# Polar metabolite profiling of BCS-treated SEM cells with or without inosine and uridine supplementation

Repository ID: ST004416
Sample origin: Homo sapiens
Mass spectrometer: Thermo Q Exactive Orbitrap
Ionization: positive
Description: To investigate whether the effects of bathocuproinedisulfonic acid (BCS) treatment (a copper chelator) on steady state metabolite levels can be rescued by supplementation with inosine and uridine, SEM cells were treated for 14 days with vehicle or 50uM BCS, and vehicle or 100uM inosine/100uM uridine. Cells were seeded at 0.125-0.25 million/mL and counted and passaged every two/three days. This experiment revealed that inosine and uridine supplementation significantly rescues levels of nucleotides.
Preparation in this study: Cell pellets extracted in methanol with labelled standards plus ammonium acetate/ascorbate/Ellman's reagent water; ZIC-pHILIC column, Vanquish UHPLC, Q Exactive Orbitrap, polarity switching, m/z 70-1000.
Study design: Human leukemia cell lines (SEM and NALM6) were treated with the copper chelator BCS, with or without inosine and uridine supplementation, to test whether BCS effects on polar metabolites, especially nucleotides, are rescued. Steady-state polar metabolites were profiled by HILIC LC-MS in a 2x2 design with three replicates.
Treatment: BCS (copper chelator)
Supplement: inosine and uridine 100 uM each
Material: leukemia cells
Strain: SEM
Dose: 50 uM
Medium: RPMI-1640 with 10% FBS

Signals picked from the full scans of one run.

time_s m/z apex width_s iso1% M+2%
501 237.006 1.3e6 18 - -
501 276.998 1.3e6 21 - -
501 257.076 1.2e6 16 - -
501 394.078 1.0e6 20 15 -
501 255.016 9.1e5 21 - -
501 373.037 9.1e5 21 - -
502 129.018 5.0e6 20 7 -
502 347.071 2.1e6 15 - -
503 263.087 5.3e6 10 - -
503 329.061 9.1e5 14 - -
503 342.102 8.7e5 29 - -
504 133.061 3.9e7 10 5 1
504 125.000 2.2e6 5 - -
505 87.055 3.4e6 16 - -
505 116.034 1.9e6 11 - -
505 294.081 1.6e6 17 - -
505 252.107 1.0e6 15 - -
506 156.042 1.4e6 16 - -
506 130.044 1.0e6 9 - -
506 393.102 1.0e6 30 - -
508 185.071 2.2e6 24 - -
508 148.053 1.8e6 10 - -
509 184.073 6.7e8 28 5 1
509 125.000 3.6e6 6 - -
509 98.984 1.2e6 8 - -
510 148.054 3.1e6 11 - -
510 89.055 8.8e5 14 - -
511 367.138 1.3e7 11 11 -
511 184.082 4.7e6 23 - -
512 148.060 6.2e8 8 6 1
512 84.044 4.6e7 9 4 -
512 133.061 2.6e7 3 - -
512 154.074 1.6e7 11 - -
512 136.064 4.4e6 11 - -
512 131.034 2.5e6 13 - -
512 324.092 1.4e6 3 - -
512 85.028 1.4e6 6 - -
512 130.088 9.9e5 10 - -
512 166.071 8.7e5 8 - -
513 102.055 3.7e7 10 4 -
513 394.077 2.7e6 8 - -
513 149.057 2.7e6 10 - -
513 184.006 2.6e6 9 - -
513 130.045 2.0e6 10 - -
513 508.110 1.6e6 15 - -
513 206.065 1.2e6 5 - -
513 131.118 1.2e6 29 - -
513 130.010 1.2e6 9 - -
514 206.055 3.7e6 14 - -
514 184.142 1.3e6 6 - -
514 98.984 1.1e6 10 - -
514 148.110 9.4e5 5 - -
514 86.096 9.2e5 13 - -
516 184.062 1.9e6 29 - -
517 147.076 1.4e7 24 - -
517 216.063 2.5e6 15 - -
518 76.039 1.6e6 13 - -
521 106.050 7.1e6 14 4 -
521 399.144 4.3e6 22 - -
521 688.133 2.5e6 15 31 14
521 427.099 1.0e6 14 - -
522 110.057 2.0e6 15 - -
522 148.079 8.9e5 21 - -
524 102.055 8.1e6 16 - -
524 184.008 1.3e6 15 - -
525 505.069 7.9e7 17 20 8
525 508.073 1.8e7 16 17 8
525 180.087 9.9e5 30 - -
527 162.076 4.0e6 24 - -
527 176.103 2.2e6 15 - -
527 527.051 1.8e6 22 21 12
528 263.087 6.9e6 18 10 2
528 306.075 3.1e6 16 14 5
528 159.076 2.3e6 15 - -
528 134.045 1.9e6 20 - -
530 173.021 9.5e6 10 3 -
530 98.984 3.1e6 16 - -
530 410.073 1.5e6 31 - -
530 140.011 9.3e5 14 - -
532 139.055 2.3e6 18 - -
532 195.003 1.5e6 17 - -
534 184.141 1.1e6 18 - -
534 437.092 1.0e6 39 - -
535 419.081 1.8e6 18 - -
535 184.006 1.2e6 9 - -
537 459.074 1.3e6 16 18 -
539 250.092 1.8e6 18 10 -
540 262.050 5.0e6 41 - -
540 102.055 4.6e6 21 - -
540 130.159 2.1e6 17 9 -
542 245.113 1.2e6 17 14 -
544 428.036 5.8e6 23 12 -
547 608.088 5.8e6 16 20 6
550 204.086 3.3e6 17 - -
550 630.069 1.0e6 15 18 -
551 138.055 1.5e6 16 - -
555 166.071 4.0e7 21 6 1
555 320.060 8.5e5 35 - -
556 191.066 1.2e6 25 9 -
557 102.055 3.0e6 13 - -
557 120.065 2.3e6 36 - -
558 231.097 1.6e6 15 13 -
558 184.065 1.3e6 23 - -
559 293.097 1.8e7 18 11 2
559 275.087 2.1e6 22 14 -
560 360.113 2.1e6 27 13 -
560 131.034 9.1e5 24 - -
562 210.061 1.3e7 20 7 1
562 192.050 1.1e7 21 7 2
562 174.040 3.6e6 27 8 -
562 224.076 1.7e6 71 9 -
563 233.026 7.4e6 17 7 2
563 365.068 3.3e6 29 13 -
563 338.341 2.1e6 180 27 -
563 228.196 1.5e6 493 - -
563 349.054 9.0e5 16 - -
563 112.039 9.0e5 72 - -
563 228.071 8.7e5 16 - -
565 248.076 2.0e6 14 12 -
565 249.045 1.1e6 16 - -
567 337.087 1.2e6 16 12 -
568 102.055 2.8e6 43 - -
568 358.097 1.1e6 32 14 -
570 231.011 7.5e6 14 7 2
570 363.053 1.4e6 43 14 -
570 226.056 1.2e6 14 - -
572 263.123 2.1e6 17 11 -
573 230.066 1.6e6 43 - -
574 278.086 1.6e6 6 9 -
574 321.092 1.3e6 3 - -
574 319.076 8.8e5 5 - -
575 165.087 3.9e6 3 - -
575 296.097 1.2e6 6 - -
575 322.076 1.2e6 6 - -
575 407.042 1.0e6 3 - -
575 365.082 9.6e5 5 - -
591 104.107 2.0e6 28 6 -
592 203.053 1.1e6 12 - -
593 232.042 9.7e5 50 6 -
596 165.087 4.5e6 5 - -
596 278.086 2.5e6 3 10 -
596 321.092 1.5e6 3 - -
596 289.053 1.3e6 13 10 -
596 232.081 9.2e5 5 - -
599 347.058 2.1e6 27 - -
600 261.071 1.0e6 14 9 -
602 342.102 2.3e6 16 12 -
603 305.050 8.5e5 17 13 -
606 442.063 1.6e6 50 18 -
606 136.062 1.3e6 8 - -
607 584.088 2.0e6 15 17 5
609 405.009 3.5e6 15 11 -
610 226.056 7.7e6 27 - -
610 231.011 6.4e6 54 6 -
610 422.035 1.4e6 20 11 -
614 212.095 1.0e7 206 7 4
614 737.993 2.8e6 17 33 18
614 136.062 2.7e6 22 - -
614 291.129 2.4e6 13 10 -
615 508.003 1.8e7 20 12 3
616 529.971 4.7e6 21 23 15
616 570.998 2.2e6 22 26 17
621 382.078 2.9e6 23 13 -
622 365.082 1.3e6 43 - -
632 365.069 1.1e6 16 8 -
632 360.113 9.8e5 15 14 -
634 277.102 1.4e6 13 13 -
637 305.097 5.3e6 15 12 2
638 327.079 2.6e6 14 11 2
639 242.642 1.3e6 19 23 -
651 185.092 2.2e6 5 - -
651 249.108 1.5e6 8 - -
651 132.066 1.2e6 5 - -
651 258.110 1.1e6 5 - -
651 231.097 1.1e6 5 - -
651 116.071 1.0e6 5 - -
651 278.087 9.7e5 5 - -
658 147.076 5.0e6 5 - -
658 165.088 4.5e6 41 - -
658 185.092 3.6e6 5 - -
658 116.071 2.4e6 5 - -
658 249.108 2.3e6 5 - -
658 247.092 2.2e6 6 - -
658 132.066 2.0e6 5 - -
658 203.103 1.6e6 6 - -
658 231.097 1.6e6 5 - -
658 258.110 1.5e6 5 - -
658 278.087 1.2e6 5 - -
661 247.056 1.2e6 17 - -
664 366.066 1.0e6 18 14 -
665 322.076 9.5e5 19 13 -
667 262.050 2.1e6 83 4 -
669 248.076 1.2e6 13 10 -
672 428.083 2.1e6 20 14 4
676 201.039 1.7e6 17 9 -
678 185.092 1.2e6 5 - -
684 384.077 1.3e6 18 12 4
685 484.975 4.4e6 19 11 3
685 502.002 2.9e6 19 11 4
685 506.945 1.7e6 19 24 18
685 547.972 1.3e6 20 25 15
687 307.077 1.0e6 17 11 -
691 185.092 1.0e6 5 7 -
702 147.076 1.3e6 8 - -
703 185.092 1.1e6 9 - -
706 361.039 1.4e6 19 13 -
707 483.991 1.8e6 22 12 4
707 266.050 9.6e5 14 7 -
709 400.088 9.4e5 15 14 -
715 165.088 2.8e6 26 - -
715 156.077 1.7e6 77 - -
716 402.087 1.0e6 15 15 4
735 165.088 4.3e6 20 - -
736 156.077 2.7e6 53 - -
739 133.097 1.1e6 23 6 -
746 116.071 9.4e5 27 - -
751 523.998 1.0e6 29 12 -
760 371.021 9.0e5 19 14 -
762 366.066 1.6e6 19 13 3
786 360.032 1.5e6 14 33 6
786 304.066 9.4e5 13 12 -
787 344.058 9.5e6 13 12 3
787 322.076 8.6e6 13 12 2
787 665.127 1.2e6 11 27 9
790 171.149 1.4e6 70 - -
799 165.088 5.0e6 96 - -
804 147.113 1.4e6 22 - -
806 130.086 1.4e6 22 8 -
807 155.127 4.4e6 22 - -
807 156.077 3.1e6 63 - -
807 137.103 2.4e6 21 - -
816 175.119 1.8e6 5 - -
840 175.119 7.4e7 32 7 -
843 185.127 2.4e7 33 0 -
843 171.149 1.5e6 78 - -
843 176.116 1.1e6 32 - -
843 184.124 1.0e6 31 - -
876 156.077 2.1e6 17 - -
887 156.077 2.1e6 24 - -
891 171.149 1.4e6 21 - -
916 171.149 1.4e6 16 - -
922 175.119 3.2e6 6 - -
923 156.077 1.7e6 10 - -
929 171.149 1.4e6 10 - -
947 171.149 1.4e6 82 - -
973 175.119 1.9e6 18 - -
988 175.119 1.5e6 6 - -
996 175.119 2.1e6 24 - -
996 249.108 1.2e6 6 - -
996 247.092 1.1e6 6 - -
996 185.092 1.0e6 5 - -
1007 165.087 2.8e6 22 - -
1010 165.087 3.0e6 11 - -
1018 128.953 1.0e6 34 - -
1023 128.953 1.2e6 5 - -
1028 171.149 1.3e6 7 - -
1030 128.953 1.8e6 7 - -
1046 128.953 3.7e6 16 - -
